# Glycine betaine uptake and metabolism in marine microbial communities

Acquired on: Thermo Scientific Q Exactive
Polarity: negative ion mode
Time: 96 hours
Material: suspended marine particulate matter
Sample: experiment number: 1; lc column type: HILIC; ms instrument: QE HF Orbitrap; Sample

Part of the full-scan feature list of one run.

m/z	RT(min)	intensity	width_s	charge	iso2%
186.0780	0.37	7.2e5	12	-	-
124.0506	0.37	7.1e5	6	-	-
157.0511	0.37	7.0e5	4	-	-
95.0239	0.37	6.9e5	4	-	-
138.0663	0.37	6.7e5	6	-	-
171.0668	0.37	6.4e5	9	-	-
159.0668	0.37	6.1e5	4	-	-
122.0348	0.37	5.7e5	7	-	-
99.0188	0.37	5.7e5	4	-	-
162.0665	0.37	4.7e5	10	-	-
97.0395	0.37	3.8e5	4	-	-
200.0937	0.37	2.8e5	12	-	-
148.0618	0.37	2.4e5	7	-	-
74.0235	0.37	2.3e5	14	-	-
195.9053	0.39	2.1e5	29	-	-
194.9053	0.41	7.8e5	52	-	-
154.0865	0.41	1.0e5	18	-	-
131.0350	0.44	8.2e5	5	-	-
121.0509	0.44	7.6e5	6	-	-
157.0511	0.44	7.3e5	6	-	-
118.0400	0.44	6.0e5	10	-	-
159.0668	0.44	5.0e5	7	-	-
61.0269	0.46	3.1e5	31	-	-
228.0692	0.46	2.1e5	14	-	-
60.8697	0.47	7.1e5	3	-	-
336.3276	0.47	1.3e5	10	-	-
141.0004	0.50	1.1e5	18	-	-
116.9334	0.55	3.9e5	90	-	-
249.9703	0.55	2.6e5	109	-	-
61.0047	0.55	2.3e5	11	-	-
436.8355	0.55	1.3e5	9	-	-
330.8711	0.55	1.1e5	7	-	-
148.0507	0.59	8.0e5	4	-	-
130.0400	0.59	8.0e5	10	-	-
82.0286	0.59	7.7e5	4	-	-
111.0552	0.59	7.5e5	4	-	-
81.0446	0.59	7.5e5	4	-	-
147.0667	0.59	7.4e5	4	-	-
159.0668	0.59	7.4e5	4	-	-
131.0352	0.59	7.4e5	8	-	-
123.0553	0.59	7.3e5	4	-	-
105.0447	0.59	7.3e5	8	-	-
186.0780	0.59	7.1e5	4	-	-
171.0669	0.59	6.6e5	13	-	-
110.0348	0.59	6.6e5	4	-	-
157.0511	0.59	6.4e5	10	-	-
138.0663	0.59	6.4e5	8	-	-
122.0349	0.59	5.9e5	4	-	-
175.0618	0.59	5.4e5	4	-	-
95.0240	0.59	5.4e5	4	-	-
189.0775	0.59	4.7e5	8	-	-
108.0555	0.59	4.5e5	7	-	-
134.0714	0.59	4.0e5	5	-	-
135.0666	0.59	3.1e5	13	-	-
99.0188	0.59	3.0e5	14	-	-
97.0396	0.59	3.0e5	4	-	-
116.0244	0.59	2.9e5	7	-	-
213.0887	0.59	2.4e5	7	-	-
187.0619	0.59	2.3e5	4	-	-
228.0618	0.59	2.2e5	8	-	-
239.1057	0.59	1.5e5	10	-	-
129.0547	0.62	8.2e4	5	-	-
61.0042	0.65	1.9e5	11	-	-
343.9952	0.65	9.6e4	6	-	-
118.0400	0.66	6.0e5	13	-	-
60.8696	0.66	5.8e5	11	-	-
60.9667	0.66	3.6e5	13	-	-
173.0824	0.66	3.3e5	7	-	-
63.9995	0.70	1.5e5	8	-	-
264.8992	0.71	1.5e5	37	-	-
370.8632	0.71	1.2e5	15	-	-
60.9567	0.73	3.5e5	41	-	-
60.9740	0.73	1.6e5	17	-	-
330.8711	0.73	1.5e5	9	-	-
144.9909	0.73	1.4e5	13	-	-
440.8602	0.75	9.6e4	10	-	-
97.0396	0.78	1.2e5	7	-	-
120.0556	0.79	7.4e5	4	-	-
130.0400	0.79	6.5e5	4	-	-
121.0509	0.79	6.4e5	4	-	-
133.0510	0.79	6.3e5	5	-	-
145.0510	0.79	6.2e5	4	-	-
105.0447	0.79	5.7e5	4	-	-
171.0669	0.79	5.5e5	4	-	-
159.0668	0.79	4.7e5	5	-	-
131.0353	0.79	4.6e5	5	-	-
157.0511	0.79	4.6e5	6	-	-
228.0517	0.79	2.4e5	11	-	-
198.0781	0.79	2.3e5	5	-	-
175.0618	0.79	2.2e5	12	-	-
144.0557	0.79	2.2e5	5	-	-
189.0775	0.79	2.0e5	3	-	-
128.0091	0.79	1.2e5	36	-	-
331.0002	0.81	1.3e5	24	-	-
284.8675	0.81	1.2e5	6	-	-
89.0232	0.83	1.4e5	22	-	-
61.0098	0.84	1.3e5	10	-	-
96.9686	0.84	1.0e5	10	-	-
224.9062	0.86	2.0e5	62	-	-
228.0462	0.91	2.0e5	13	-	-
